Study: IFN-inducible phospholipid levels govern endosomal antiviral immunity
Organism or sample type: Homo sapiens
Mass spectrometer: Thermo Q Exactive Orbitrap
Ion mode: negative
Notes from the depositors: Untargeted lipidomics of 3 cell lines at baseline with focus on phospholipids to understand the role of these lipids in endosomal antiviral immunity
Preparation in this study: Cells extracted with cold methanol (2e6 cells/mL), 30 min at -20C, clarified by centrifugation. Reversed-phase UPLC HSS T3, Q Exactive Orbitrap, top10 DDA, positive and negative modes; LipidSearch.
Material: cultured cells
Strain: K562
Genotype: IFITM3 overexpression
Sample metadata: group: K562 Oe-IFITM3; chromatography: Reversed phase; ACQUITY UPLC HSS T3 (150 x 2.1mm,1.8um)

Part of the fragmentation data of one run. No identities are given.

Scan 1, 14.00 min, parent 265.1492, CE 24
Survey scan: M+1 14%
<mz_array>50.903 53.924 61.987 83.024 96.959 103.855 112.984 265.149</mz_array>
<intensity_array>8 8 32 12 14 8 12 100</intensity_array>

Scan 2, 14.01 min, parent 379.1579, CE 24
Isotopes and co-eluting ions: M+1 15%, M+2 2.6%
<mz_array>92.076 163.164 189.014 297.154 298.161 311.170 312.174</mz_array>
<intensity_array>6 7 7 28 10 100 34</intensity_array>

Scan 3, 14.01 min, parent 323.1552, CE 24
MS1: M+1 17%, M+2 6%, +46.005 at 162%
<mz_array>61.987 119.946 169.813 191.057 255.234</mz_array>
<intensity_array>100 55 43 70 73</intensity_array>

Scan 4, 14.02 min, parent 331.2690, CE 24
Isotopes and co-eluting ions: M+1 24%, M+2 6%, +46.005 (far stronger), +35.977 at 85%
<mz_array>61.987 112.985 127.001 315.093 331.269</mz_array>
<intensity_array>25 30 22 17 100</intensity_array>

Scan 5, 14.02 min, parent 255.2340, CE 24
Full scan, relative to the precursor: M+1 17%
<mz_array>253.218 255.234</mz_array>
<intensity_array>2 100</intensity_array>

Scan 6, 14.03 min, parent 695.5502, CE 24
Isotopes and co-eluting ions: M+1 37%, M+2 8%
<mz_array>61.987 83.049 92.074 94.969 117.983 146.965 255.235</mz_array>
<intensity_array>12 100 22 16 15 18 17</intensity_array>

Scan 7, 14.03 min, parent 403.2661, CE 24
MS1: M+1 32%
<mz_array>61.987 92.075 105.965 146.965 159.031 183.969 269.037 270.037 277.095 403.265</mz_array>
<intensity_array>35 29 14 16 12 13 20 14 14 100</intensity_array>

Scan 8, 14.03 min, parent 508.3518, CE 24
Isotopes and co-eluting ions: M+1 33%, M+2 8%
<mz_array>59.012 61.987 92.075 103.912 146.965 200.889 457.356 460.332</mz_array>
<intensity_array>69 100 31 10 18 10 12 16</intensity_array>

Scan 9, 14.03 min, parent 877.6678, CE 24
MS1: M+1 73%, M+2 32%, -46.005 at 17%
<mz_array>92.074 130.164 148.096 188.034 211.838 277.305 699.565 700.564</mz_array>
<intensity_array>54 37 40 46 40 42 100 57</intensity_array>

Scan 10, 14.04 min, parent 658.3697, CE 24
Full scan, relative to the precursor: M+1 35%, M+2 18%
<mz_array>59.043 61.987 92.073 104.936 134.834 179.044 247.164 348.797 435.042 464.344</mz_array>
<intensity_array>13 100 26 14 14 14 13 17 16 15</intensity_array>

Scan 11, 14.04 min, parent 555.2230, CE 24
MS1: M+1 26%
<mz_array>61.987 146.965 198.243 216.173 313.034 497.169</mz_array>
<intensity_array>48 31 30 30 32 100</intensity_array>

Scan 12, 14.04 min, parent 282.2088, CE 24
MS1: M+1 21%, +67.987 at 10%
<mz_array>61.987 97.016 105.053 217.814 231.185 264.198 282.209</mz_array>
<intensity_array>44 43 23 26 21 29 100</intensity_array>

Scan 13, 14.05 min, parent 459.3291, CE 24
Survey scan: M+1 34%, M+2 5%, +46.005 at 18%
<mz_array>51.037 92.074 146.965 233.264 299.890 316.733 459.328</mz_array>
<intensity_array>4 4 4 3 3 3 100</intensity_array>

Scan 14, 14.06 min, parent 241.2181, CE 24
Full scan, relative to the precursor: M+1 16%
<mz_array>53.999 59.013 61.987 84.024 92.074 239.203 241.218</mz_array>
<intensity_array>4 21 27 4 12 5 100</intensity_array>

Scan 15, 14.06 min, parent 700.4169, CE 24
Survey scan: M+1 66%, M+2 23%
<mz_array>61.987 66.933 152.080 263.892</mz_array>
<intensity_array>100 5 5 6</intensity_array>

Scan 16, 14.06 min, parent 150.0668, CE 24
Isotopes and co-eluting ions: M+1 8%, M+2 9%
<mz_array>61.987 62.991 63.991 65.013 65.997 83.024 90.922 92.024 105.070 136.016</mz_array>
<intensity_array>56 15 26 29 21 100 21 21 18 35</intensity_array>

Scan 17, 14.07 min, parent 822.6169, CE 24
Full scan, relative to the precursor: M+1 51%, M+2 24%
<mz_array>61.987 92.078 281.247 629.526</mz_array>
<intensity_array>100 4 4 5</intensity_array>

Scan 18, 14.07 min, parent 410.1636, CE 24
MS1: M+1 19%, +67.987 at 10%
<mz_array>61.987 76.061 92.075 196.225 296.265 325.186 326.189</mz_array>
<intensity_array>17 7 22 11 7 100 35</intensity_array>

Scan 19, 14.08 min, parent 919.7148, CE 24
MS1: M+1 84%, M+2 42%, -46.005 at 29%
<mz_array>92.075 113.131 158.975 192.930 200.972 359.055 558.317 741.610 742.610 874.705</mz_array>
<intensity_array>31 16 32 16 16 16 18 100 56 18</intensity_array>

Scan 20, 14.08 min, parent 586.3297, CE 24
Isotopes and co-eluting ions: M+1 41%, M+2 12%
<mz_array>61.987 66.999 70.064 82.888 92.075 239.227 255.234 262.295 440.341</mz_array>
<intensity_array>100 10 11 10 19 11 14 12 13</intensity_array>

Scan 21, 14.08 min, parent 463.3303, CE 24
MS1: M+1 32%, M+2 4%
<mz_array>54.016 59.012 61.987 92.074 134.093 146.965 247.921 311.170 444.175 453.235</mz_array>
<intensity_array>7 100 55 24 8 9 10 23 9 8</intensity_array>

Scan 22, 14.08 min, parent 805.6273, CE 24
<mz_array>255.234 256.236 281.249 282.253 627.524 628.524 744.555 745.558 759.615 760.624</mz_array>
<intensity_array>64 14 100 22 43 18 19 15 18 9</intensity_array>

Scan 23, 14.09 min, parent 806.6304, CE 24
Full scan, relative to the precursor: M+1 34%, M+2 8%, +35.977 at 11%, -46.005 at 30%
<mz_array>255.234 256.237 281.249 282.253 627.524 628.522 744.546 745.559 759.620 760.613</mz_array>
<intensity_array>59 17 100 38 67 36 13 19 26 19</intensity_array>

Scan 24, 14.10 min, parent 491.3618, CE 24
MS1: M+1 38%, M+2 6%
<mz_array>55.536 56.242 78.422 84.731 92.072 134.336 203.709 325.187 349.271</mz_array>
<intensity_array>47 50 67 52 100 61 66 99 64</intensity_array>

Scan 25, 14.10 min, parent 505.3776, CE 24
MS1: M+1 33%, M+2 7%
<mz_array>59.013 61.987 92.076 96.897 310.826 339.200 445.354 459.329 460.331 469.016</mz_array>
<intensity_array>100 7 5 4 3 7 9 27 9 4</intensity_array>

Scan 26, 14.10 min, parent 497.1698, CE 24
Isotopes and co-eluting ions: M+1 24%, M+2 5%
<mz_array>61.987 92.076 146.965 171.984 290.184 398.219 497.172</mz_array>
<intensity_array>21 18 36 24 18 14 100</intensity_array>

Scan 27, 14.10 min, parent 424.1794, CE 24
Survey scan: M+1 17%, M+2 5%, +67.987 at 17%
<mz_array>61.987 92.072 92.077 96.958 216.037 254.138 278.781 299.237 339.201 340.205</mz_array>
<intensity_array>35 24 21 9 11 11 10 11 100 30</intensity_array>

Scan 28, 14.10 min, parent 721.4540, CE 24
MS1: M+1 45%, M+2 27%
<mz_array>56.035 63.974 83.024 339.736 368.084 514.455 567.249 642.625 684.984</mz_array>
<intensity_array>12 11 100 19 19 16 20 20 19</intensity_array>

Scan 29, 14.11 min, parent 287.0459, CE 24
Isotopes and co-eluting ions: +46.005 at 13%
<mz_array>59.012 92.076 154.947 285.270</mz_array>
<intensity_array>40 18 100 25</intensity_array>

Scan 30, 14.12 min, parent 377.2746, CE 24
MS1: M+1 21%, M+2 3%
<mz_array>61.987 83.039 92.075 102.856 168.187 205.903</mz_array>
<intensity_array>48 28 100 30 29 40</intensity_array>

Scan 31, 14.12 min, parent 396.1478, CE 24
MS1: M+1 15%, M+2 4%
<mz_array>61.987 65.047 92.073 166.151 311.170 312.172 339.201 396.146</mz_array>
<intensity_array>29 6 5 5 100 23 18 11</intensity_array>

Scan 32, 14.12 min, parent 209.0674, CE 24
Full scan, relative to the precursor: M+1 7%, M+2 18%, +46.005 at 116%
<mz_array>59.012 61.987 76.969 117.946 119.962 127.000 164.895 191.056 207.012 209.066</mz_array>
<intensity_array>35 43 39 20 40 40 23 32 31 100</intensity_array>

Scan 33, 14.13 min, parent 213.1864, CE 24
<mz_array>59.012 61.987 92.073 124.958 129.975 167.871 168.989 180.033 197.993 213.186</mz_array>
<intensity_array>21 81 19 14 11 10 26 25 14 100</intensity_array>

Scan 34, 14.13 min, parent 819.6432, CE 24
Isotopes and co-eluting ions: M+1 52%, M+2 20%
<mz_array>59.012 255.234 281.250 282.253 627.523 628.523 744.554 745.563 759.619 760.621</mz_array>
<intensity_array>19 71 100 26 52 25 26 16 29 18</intensity_array>

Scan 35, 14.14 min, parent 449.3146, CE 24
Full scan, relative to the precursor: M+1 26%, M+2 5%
<mz_array>61.987 89.106 92.075 146.965 273.053 297.154 406.058</mz_array>
<intensity_array>100 59 65 96 72 79 64</intensity_array>

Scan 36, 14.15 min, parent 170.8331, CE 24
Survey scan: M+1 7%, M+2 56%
<mz_array>59.012 61.987 89.023 102.956 125.096 127.112 168.836 168.989 169.087 170.833</mz_array>
<intensity_array>26 12 10 5 4 11 27 12 6 100</intensity_array>

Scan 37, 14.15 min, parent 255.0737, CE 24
<mz_array>68.997 253.218</mz_array>
<intensity_array>23 100</intensity_array>

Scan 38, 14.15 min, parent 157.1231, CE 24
<mz_array>57.974 59.012 61.987 89.023 98.938 100.932 113.096 113.925 115.920 157.123</mz_array>
<intensity_array>5 8 4 9 7 27 3 23 100 29</intensity_array>

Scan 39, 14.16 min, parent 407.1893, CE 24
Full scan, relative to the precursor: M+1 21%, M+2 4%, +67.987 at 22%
<mz_array>61.987 92.075 325.185 326.188 339.201 340.203</mz_array>
<intensity_array>11 12 78 14 100 18</intensity_array>

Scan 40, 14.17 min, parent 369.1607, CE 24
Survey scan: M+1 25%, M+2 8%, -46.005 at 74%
<mz_array>61.987 92.074 101.905 248.103 311.170 312.174 367.359</mz_array>
<intensity_array>86 70 33 29 100 35 46</intensity_array>

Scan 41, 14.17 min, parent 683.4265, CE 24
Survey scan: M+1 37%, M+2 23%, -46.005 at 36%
<mz_array>92.075 146.965 505.322 506.319 521.362</mz_array>
<intensity_array>25 14 100 41 13</intensity_array>

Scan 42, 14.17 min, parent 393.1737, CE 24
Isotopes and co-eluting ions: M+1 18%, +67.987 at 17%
<mz_array>59.013 60.016 61.987 311.170 312.173 325.185 326.190</mz_array>
<intensity_array>100 4 7 18 3 21 5</intensity_array>

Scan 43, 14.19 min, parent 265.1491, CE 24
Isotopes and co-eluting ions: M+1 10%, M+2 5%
<mz_array>58.951 61.987 61.990 96.959 142.874 180.034 265.149</mz_array>
<intensity_array>8 45 9 23 9 14 100</intensity_array>

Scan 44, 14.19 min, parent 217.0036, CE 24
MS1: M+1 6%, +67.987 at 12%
<mz_array>59.012 61.987 92.075 115.920 170.887 171.885 174.992 215.010 215.051 217.003</mz_array>
<intensity_array>80 100 42 18 28 98 38 58 25 38</intensity_array>

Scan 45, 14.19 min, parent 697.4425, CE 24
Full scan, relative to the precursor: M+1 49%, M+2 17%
<mz_array>61.889 83.049 146.965 387.362 437.290 501.064 505.322 506.327</mz_array>
<intensity_array>28 40 33 35 49 38 100 71</intensity_array>

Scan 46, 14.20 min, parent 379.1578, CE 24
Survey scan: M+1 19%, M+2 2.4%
<mz_array>61.987 67.888 77.108 129.976 146.965 297.154 298.158 311.170 312.174</mz_array>
<intensity_array>7 6 6 7 10 28 9 100 25</intensity_array>

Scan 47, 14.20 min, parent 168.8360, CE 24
<mz_array>59.012 61.987 83.024 85.028 168.836</mz_array>
<intensity_array>19 74 100 5 75</intensity_array>

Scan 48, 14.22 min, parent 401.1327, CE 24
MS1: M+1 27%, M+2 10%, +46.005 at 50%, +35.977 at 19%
<mz_array>59.013 61.987 71.915 92.074 146.965 269.034 270.035 339.202 353.687 380.215</mz_array>
<intensity_array>12 18 10 19 19 100 17 19 17 14</intensity_array>

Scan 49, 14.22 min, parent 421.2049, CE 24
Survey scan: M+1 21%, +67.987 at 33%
<mz_array>61.987 92.075 146.966 163.201 268.721 339.200 340.205</mz_array>
<intensity_array>48 13 14 14 18 100 18</intensity_array>

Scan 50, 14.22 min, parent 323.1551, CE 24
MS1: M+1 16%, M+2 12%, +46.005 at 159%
<mz_array>61.987 116.839 119.946 124.079 167.964 191.056 255.235 323.153</mz_array>
<intensity_array>18 16 21 15 15 26 29 100</intensity_array>

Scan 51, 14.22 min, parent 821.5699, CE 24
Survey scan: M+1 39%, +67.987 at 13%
<mz_array>61.987 146.964 281.248 282.253 401.162 577.716 627.522 628.523 655.488 760.616</mz_array>
<intensity_array>100 4 9 5 4 5 15 10 4 6</intensity_array>

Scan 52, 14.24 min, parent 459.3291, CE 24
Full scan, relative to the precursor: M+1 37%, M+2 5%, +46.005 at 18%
<mz_array>51.035 51.037 61.987 92.072 92.077 146.965 311.292 459.328</mz_array>
<intensity_array>2 5 3 4 4 3 3 100</intensity_array>

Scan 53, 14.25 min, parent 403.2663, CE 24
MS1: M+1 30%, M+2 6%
<mz_array>59.900 61.987 92.076 127.879 269.035 270.035 271.030 359.881 365.284 403.264</mz_array>
<intensity_array>9 24 31 10 31 13 13 14 12 100</intensity_array>

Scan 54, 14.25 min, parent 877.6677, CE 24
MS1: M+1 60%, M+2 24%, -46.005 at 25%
<mz_array>83.116 92.073 120.016 204.199 244.840 612.173 699.564 705.234 741.599 843.219</mz_array>
<intensity_array>49 79 67 56 60 60 100 52 99 57</intensity_array>

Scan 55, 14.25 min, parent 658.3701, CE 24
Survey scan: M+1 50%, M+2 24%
<mz_array>61.987 146.965 212.029 302.334 341.067 343.721 638.095 651.889</mz_array>
<intensity_array>100 16 13 12 13 11 12 12</intensity_array>

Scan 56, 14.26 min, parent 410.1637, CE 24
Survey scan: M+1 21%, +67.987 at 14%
<mz_array>57.002 61.987 92.077 115.089 179.897 325.185 326.190</mz_array>
<intensity_array>4 13 16 7 7 100 21</intensity_array>

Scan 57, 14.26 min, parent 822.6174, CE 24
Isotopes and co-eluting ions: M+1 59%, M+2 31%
<mz_array>60.405 61.987 82.159 92.074 98.416 244.412 569.391</mz_array>
<intensity_array>3 100 3 5 3 3 3</intensity_array>

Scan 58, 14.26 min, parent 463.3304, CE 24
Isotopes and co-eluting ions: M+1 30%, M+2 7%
<mz_array>55.953 59.013 61.987 92.076 112.055 311.170 379.079</mz_array>
<intensity_array>5 100 34 16 7 12 7</intensity_array>

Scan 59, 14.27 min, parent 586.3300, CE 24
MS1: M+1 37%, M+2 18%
<mz_array>61.987 92.074 134.023 146.965 255.233 412.918 507.847 518.238</mz_array>
<intensity_array>100 35 14 19 19 16 16 15</intensity_array>

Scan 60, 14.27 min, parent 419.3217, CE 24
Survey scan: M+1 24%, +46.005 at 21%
<mz_array>59.012 92.073 92.078 119.945 158.878 218.939 239.115 417.214</mz_array>
<intensity_array>78 100 64 67 50 62 68 84</intensity_array>
